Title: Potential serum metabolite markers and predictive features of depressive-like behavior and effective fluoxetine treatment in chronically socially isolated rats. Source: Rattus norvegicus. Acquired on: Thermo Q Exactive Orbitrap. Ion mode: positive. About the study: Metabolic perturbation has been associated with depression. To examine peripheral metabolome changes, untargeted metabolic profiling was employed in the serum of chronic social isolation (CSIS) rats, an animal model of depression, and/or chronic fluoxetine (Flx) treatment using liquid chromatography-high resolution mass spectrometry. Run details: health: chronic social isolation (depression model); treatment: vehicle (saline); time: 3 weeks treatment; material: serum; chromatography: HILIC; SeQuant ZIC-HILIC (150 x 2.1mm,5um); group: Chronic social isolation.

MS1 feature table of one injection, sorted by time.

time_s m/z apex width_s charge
975 387.0458 4.0e4 16 -
975 100.0721 4.0e4 109 -
975 187.1074 3.1e4 30 -
975 354.3354 2.4e4 237 -
979 262.1391 1.1e5 13 -
982 60.0558 3.5e5 23 -
982 116.1068 1.2e5 564 -
982 260.1709 4.3e4 23 -
982 230.1855 3.2e4 23 -
982 318.1285 2.2e4 17 -
985 219.0823 1.8e5 26 -
985 318.2014 1.2e5 13 -
985 223.1435 1.0e5 23 -
985 253.1287 5.8e4 20 -
985 115.5966 4.4e4 20 -
985 200.1277 3.4e4 26 -
985 238.0801 2.2e4 49 -
992 184.1235 4.8e5 13 -
992 70.0651 4.2e5 16 -
992 371.2113 3.3e5 16 -
992 523.3409 3.0e5 13 -
992 359.2378 2.5e5 13 -
992 114.1024 2.4e5 13 -
992 184.1293 1.6e5 13 -
992 138.1051 1.6e5 13 -
992 207.1086 1.2e5 16 -
992 167.1036 1.0e5 13 -
992 545.3226 9.9e4 13 -
992 292.1969 6.8e4 13 -
992 857.1253 6.0e4 13 -
992 142.0860 6.0e4 95 -
992 180.0735 5.3e4 13 -
992 83.0401 5.1e4 36 -
992 857.1692 4.3e4 13 -
992 381.2195 4.1e4 13 -
992 140.0815 3.2e4 46 -
992 75.0633 2.7e4 135 -
992 153.1019 2.3e4 105 -
992 168.0156 2.2e4 33 -
992 165.1117 2.1e4 30 -
995 64.0159 1.1e6 89 -
995 130.1588 4.5e5 20 -
995 72.0807 3.5e5 23 -
995 60.0445 3.0e5 59 -
995 179.0895 1.1e5 20 -
995 83.0516 9.4e4 16 -
995 275.0428 7.5e4 13 -
995 403.1485 7.1e4 13 -
995 352.3200 5.6e4 425 -
995 175.1794 4.3e4 13 -
995 196.1256 4.2e4 208 -
995 213.0742 3.6e4 13 -
995 760.5795 3.3e4 89 -
995 155.0811 3.1e4 129 -
995 71.0127 2.9e4 452 -
995 208.1328 2.5e4 30 -
995 152.9945 2.3e4 79 -
998 153.0656 5.4e5 13 -
998 171.0897 2.9e5 13 -
998 204.1338 2.8e5 13 -
998 109.0758 2.2e5 16 -
998 125.0707 2.0e5 72 -
998 124.0867 1.6e5 16 -
998 97.0758 7.4e4 689 -
998 112.0391 2.0e4 63 -
1002 79.0289 2.4e5 85 -
1002 214.0558 1.5e5 13 -
1002 192.0738 8.4e4 10 -
1002 354.9307 3.9e4 59 -
1005 84.0806 1.2e6 23 -
1005 302.1337 6.9e5 16 1
1005 60.0558 3.7e5 20 -
1005 81.0471 3.4e4 26 -
1005 83.0721 2.5e4 33 -
1005 83.0746 2.1e4 59 -
1008 90.0548 7.8e5 26 -
1008 221.1490 5.1e5 13 -
1008 209.1280 4.7e5 13 -
1008 130.1588 4.4e5 16 -
1008 141.1131 3.7e5 23 -
1008 146.9801 2.4e5 26 -
1008 242.6412 1.6e5 13 -
1008 337.1705 9.8e4 23 -
1008 238.0887 5.5e4 30 -
1012 227.1132 8.4e5 16 -
1012 179.1280 7.9e5 16 2
1012 357.2485 4.0e5 16 1
1012 249.0951 1.5e5 10 -
1012 188.1390 1.4e5 23 -
1012 83.0677 7.5e4 29 -
1012 126.0660 7.3e4 399 -
1012 83.0402 5.8e4 46 -
1012 212.0946 4.1e4 13 -
1012 185.6297 3.5e4 20 -
1012 218.1381 2.5e4 56 -
1012 518.3195 2.5e4 36 -
1012 257.3025 2.5e4 389 -
1012 156.0717 2.4e4 33 -
1012 139.1226 2.4e4 72 -
1012 101.0725 2.2e4 72 -
1015 293.2173 7.0e5 16 -
1015 112.0754 3.4e5 16 -
1015 90.0943 2.9e5 16 -
1015 154.1232 2.6e5 16 -
1015 359.1629 1.8e5 16 -
1015 101.1071 1.7e5 13 -
1015 136.0997 1.3e5 13 -
1015 111.0914 1.2e5 16 -
1015 276.1907 9.1e4 13 -
1015 82.0651 3.0e4 402 -
1015 152.0814 2.7e4 33 -
1018 191.0762 8.6e5 20 1
1018 169.0943 6.2e5 16 -
1018 247.0368 1.9e5 16 -
1018 347.1365 1.9e5 16 -
1018 524.3697 1.6e5 43 1
1018 315.1992 1.6e5 16 -
1018 369.2484 1.1e5 16 -
1018 369.1183 1.0e5 16 -
1018 137.1009 8.4e4 72 -
1018 272.1707 7.0e4 13 -
1018 399.1430 6.2e4 20 -
1018 184.1077 6.0e4 16 -
1018 173.1282 5.5e4 39 -
1018 242.0579 5.2e4 13 -
1018 493.2414 5.2e4 13 -
1018 83.0806 5.2e4 63 -
1018 171.1125 4.2e4 23 -
1018 546.3509 4.0e4 26 -
1018 376.3196 3.8e4 221 -
1018 783.5684 3.6e4 46 1
1018 199.0903 3.0e4 16 -
1018 280.0911 3.0e4 30 -
1018 77.0911 2.4e4 62 -
1018 145.0969 2.4e4 53 -
1018 391.1837 2.1e4 13 -
1018 787.6014 1.8e4 23 -
1021 239.1482 5.5e4 343 -
1025 128.0703 5.3e5 20 -
1025 74.0599 4.9e5 76 -
1025 351.2112 4.4e4 16 -
1025 117.1020 3.4e4 39 -
1028 132.1017 1.3e6 105 -
1028 205.1543 3.6e5 17 -
1028 60.0558 3.5e5 49 -
1028 263.1108 2.9e5 13 -
1028 123.5940 2.6e5 13 -
1028 60.0445 2.4e5 17 -
1028 121.0682 1.9e5 10 -
1028 268.1623 5.8e4 13 -
1028 229.1541 5.1e4 20 -
1028 187.1439 4.4e4 13 -
1028 279.1542 3.4e4 33 -
1028 164.0915 2.9e4 125 -
1031 90.0548 9.9e5 30 -
1031 260.1962 6.7e4 13 -
1031 187.1075 2.8e4 86 -
1031 133.0632 2.1e4 30 -
1031 148.0601 2.1e4 142 -
1031 152.0358 2.0e4 112 -
1035 83.0576 4.3e5 23 -
1035 145.1051 2.2e4 36 -
1038 144.9817 8.0e5 13 -
1038 177.0606 5.2e5 20 -
1038 265.1862 5.1e5 13 -
1038 114.0660 4.9e5 49 -
1038 144.1380 4.6e5 13 -
1038 190.1565 4.1e5 13 -
1038 164.0736 3.3e5 13 -
1038 155.0787 3.0e5 13 -
1038 134.0939 1.3e5 13 -
1038 233.0212 1.2e5 13 -
1038 331.1317 1.0e5 13 -
1038 319.1053 9.8e4 13 -
1038 211.1410 8.7e4 13 -
1038 71.0684 7.3e4 13 -
1038 309.1501 6.8e4 13 -
1038 128.1430 4.8e4 16 -
1038 230.2110 4.1e4 419 -
1038 154.0495 3.9e4 36 -
1038 81.0421 3.3e4 66 -
1038 68.0495 3.2e4 30 -
1038 223.1062 2.2e4 89 -
1038 103.0581 2.1e4 95 -
1038 197.1279 2.0e4 33 -
1038 186.1120 1.9e4 33 -
1038 170.0810 1.9e4 59 -
1038 92.0367 1.9e4 53 -
1041 128.0703 5.7e5 16 1
1041 130.1588 4.9e5 36 -
1041 139.9876 2.0e5 23 -
1041 110.0198 1.3e5 13 -
1041 133.1050 8.5e4 228 -
1041 153.0105 8.0e4 13 -
1041 222.0854 4.9e4 597 -
1041 246.1330 4.2e4 105 -
1041 196.0033 4.2e4 30 -
1041 128.9505 4.1e4 69 -
1041 152.9944 3.9e4 33 -
1041 255.0028 3.8e4 16 -
1041 123.0913 3.4e4 46 -
1041 198.0039 3.4e4 49 -
1041 113.9633 3.3e4 112 -
1041 137.1070 2.1e4 155 -
1041 167.0893 1.9e4 69 -
1044 61.0286 1.7e5 297 -
1044 244.1285 1.6e5 16 -
1044 254.0934 2.7e4 373 -
1048 153.1132 3.6e5 16 1
1048 136.0867 4.1e4 13 -
1048 138.1022 2.3e4 13 -
1048 178.0705 2.1e4 30 -
1048 178.9905 1.9e4 66 -
1051 129.1020 2.4e5 20 -
1051 145.0969 3.3e4 36 -
1051 112.0993 3.1e4 33 -
1054 195.1601 9.2e4 20 -
1054 238.0821 3.1e4 56 -
1054 168.0652 2.7e4 564 -
1058 260.1710 2.4e4 23 -
1064 163.1075 1.6e5 13 -
1067 170.1649 2.9e5 17 -
1067 81.0423 2.9e4 30 -
1067 113.0538 1.9e4 30 -
1071 105.0424 5.5e5 20 -
1071 83.0807 3.8e4 56 -
1074 151.6253 4.9e5 17 2
1074 128.0704 4.5e5 30 -
1074 114.0661 4.4e5 30 -
1077 144.9819 5.8e5 40 -
1077 189.1343 2.1e5 13 -
1077 295.1494 8.6e4 23 -
1084 75.0570 2.0e4 148 -
1087 88.0755 1.2e6 168 -
1087 74.0599 5.4e5 458 -
1087 130.0861 5.3e5 106 -
1087 331.1465 4.0e5 13 1
1087 291.1542 3.1e5 13 -
1087 232.1398 2.2e5 13 -
1087 61.0286 1.9e5 50 -
1087 353.1285 1.4e5 13 -
1087 189.0729 5.6e4 129 -
1087 273.1436 4.3e4 13 -
1087 169.0968 2.6e4 40 -
1087 208.1328 2.1e4 168 -
1091 250.1770 5.5e4 135 -
1091 100.0789 4.9e4 76 -
1091 100.0720 3.9e4 69 -
1091 72.0444 2.7e4 92 -
1094 139.0976 7.7e5 17 1
1094 122.0711 6.8e4 23 -
1094 83.0683 6.4e4 56 -
1094 209.9457 3.2e4 112 -
1094 232.1173 1.8e4 198 -
1097 84.0572 3.7e5 13 -
1097 141.1132 3.2e5 30 -
1097 114.0911 2.6e5 267 -
1097 100.1118 1.0e5 614 -
1097 161.1281 3.3e4 39 -
1097 164.9203 3.0e4 138 -
1097 150.0548 2.6e4 198 -
1101 144.9819 5.6e5 23 -
1101 130.1588 5.1e5 26 -
1101 75.0633 2.6e4 369 -
1101 106.0860 1.9e4 323 -
1104 83.0688 6.8e4 13 -
1104 128.0815 2.9e4 633 -
1104 241.0815 2.2e4 148 -
1104 148.9932 2.1e4 115 -
1107 202.1911 3.9e4 13 -
1107 270.9769 3.2e4 139 -
1110 148.9350 1.9e4 56 -
1110 83.0445 1.8e4 125 -
1114 206.1516 8.2e5 20 2
1114 123.0550 7.3e5 389 -
1114 128.0704 4.2e5 82 -
1114 60.0558 3.7e5 69 -
1114 141.1132 3.3e5 39 -
1114 82.0480 2.2e5 122 -
1114 70.0651 1.6e5 39 -
1114 129.1384 1.3e5 165 -
1114 222.0675 6.6e4 610 -
1114 112.1118 5.2e4 162 -
1114 216.9223 3.6e4 158 -
1114 242.1022 3.5e4 412 -
1114 151.0863 2.5e4 350 -
1114 152.1067 2.4e4 135 -
1114 392.2863 2.3e4 102 -
1114 242.9248 2.3e4 109 -
1114 297.2416 2.2e4 33 -
1114 380.2550 2.2e4 72 -
1114 164.9298 2.1e4 79 -
1114 163.1326 2.1e4 145 -
1114 197.1281 2.0e4 73 -
1114 156.0717 2.0e4 132 -
1114 122.5469 1.8e4 69 -
1117 64.0159 9.9e5 96 -
1117 105.0422 8.7e5 59 -
1117 146.1649 7.0e5 191 -
1117 130.1588 5.6e5 20 -
1117 84.0572 3.8e5 26 -
1117 256.2992 1.1e5 802 -
1117 240.1055 1.0e5 161 -
1117 238.1114 8.0e4 749 -
1117 132.0029 3.2e4 142 -
1117 89.0594 2.3e4 425 -
1117 132.9870 2.2e4 96 -
1117 174.0815 2.1e4 155 -
1117 811.6000 1.9e4 93 -
1120 144.9819 6.0e5 59 -
1120 156.1493 2.9e5 16 -
1120 132.0805 2.8e4 264 -
1120 394.2997 2.2e4 115 -
1120 115.0945 2.1e4 139 -
1123 130.1337 2.8e5 16 -
1123 113.1071 7.1e4 20 -
1123 172.1441 5.4e4 23 -
1123 73.0840 2.3e4 228 -
1123 85.0395 2.0e4 175 -
1127 256.2626 1.9e4 102 -
1127 61.0407 1.8e4 36 -
1130 84.0806 8.8e5 16 -
1130 126.1024 7.8e5 13 1
1130 61.0286 1.9e5 53 -
1130 109.0759 1.8e5 16 -
1130 135.0026 1.3e5 148 -
1130 123.0913 2.9e4 102 -
1130 202.1910 2.0e4 13 -
1133 117.1385 1.9e5 23 -
1133 160.0754 2.5e4 277 -
1140 252.1258 1.0e5 13 -
1140 167.0812 1.9e4 125 -
1143 143.1540 3.9e4 13 -
1143 126.1275 2.7e4 79 -
1147 104.0704 2.8e5 40 -
1147 102.0548 2.6e5 26 -
1147 317.2177 5.0e4 23 -
1150 874.1950 8.0e4 30 1
1153 132.1017 1.1e6 59 -
1153 188.1754 9.5e5 17 1
1153 90.0548 9.5e5 17 -
1153 171.1488 4.6e5 798 -
1153 874.4464 1.6e5 23 2
1153 874.6970 1.5e5 30 -
1153 238.0822 3.0e4 142 -
1153 202.1069 2.9e4 201 -
1153 155.0811 2.6e4 416 -
1153 238.0795 2.2e4 86 -
1156 226.0802 5.8e5 633 -
1156 114.0660 5.1e5 63 -
1156 107.9666 5.2e4 145 -
1156 413.2650 4.7e4 115 -
1156 156.0418 3.6e4 86 -
1156 83.0401 3.5e4 56 -
1156 137.0707 3.2e4 422 -
1156 133.0315 1.9e4 109 -
1156 213.9824 1.8e4 43 -
1160 151.0349 1.1e5 353 -
1160 147.1682 6.0e4 122 -
1160 174.1596 2.6e4 26 -
1160 122.0598 2.5e4 175 -
1163 124.0755 5.5e4 452 -
1166 239.0967 4.8e4 402 -
1166 238.1149 3.3e4 571 -
1166 127.0499 2.9e4 251 -
1166 82.9448 2.6e4 145 -
1170 207.0567 7.7e5 801 1
1170 144.9818 5.7e5 23 -
1170 130.1588 5.3e5 56 -
1170 194.1172 2.5e5 831 -
1170 127.0120 1.8e5 729 -
1170 220.0882 1.6e5 818 -
1170 252.1255 8.7e4 13 -
1170 227.0835 8.1e4 528 -
1170 371.3145 7.1e4 475 -
1170 249.1049 5.0e4 333 -
1170 138.0546 4.3e4 310 -
1170 236.1637 2.4e4 66 -
1170 177.0463 2.3e4 119 -
1170 218.1857 2.0e4 13 -
1170 164.1067 2.0e4 455 -
1173 105.0422 7.9e5 33 -
1173 125.0150 5.8e5 811 -
1173 158.1536 3.3e4 76 -
1173 103.0864 3.1e4 340 -
1173 226.1642 2.8e4 313 -
1173 354.3353 2.2e4 116 -
1173 269.2103 2.0e4 73 -
1176 90.0912 7.7e5 554 1
1176 166.0415 5.2e5 907 1
1176 226.9509 1.0e5 70 -
1176 97.0394 7.3e4 597 -
1176 158.0961 7.2e4 419 -
1176 146.0598 5.5e4 363 -
1176 251.1850 5.2e4 281 -
1176 165.0099 4.0e4 412 -
1176 152.0258 3.5e4 455 -
1176 134.0809 2.4e4 294 -
1176 210.1120 2.4e4 89 -
1176 205.0411 2.3e4 139 -
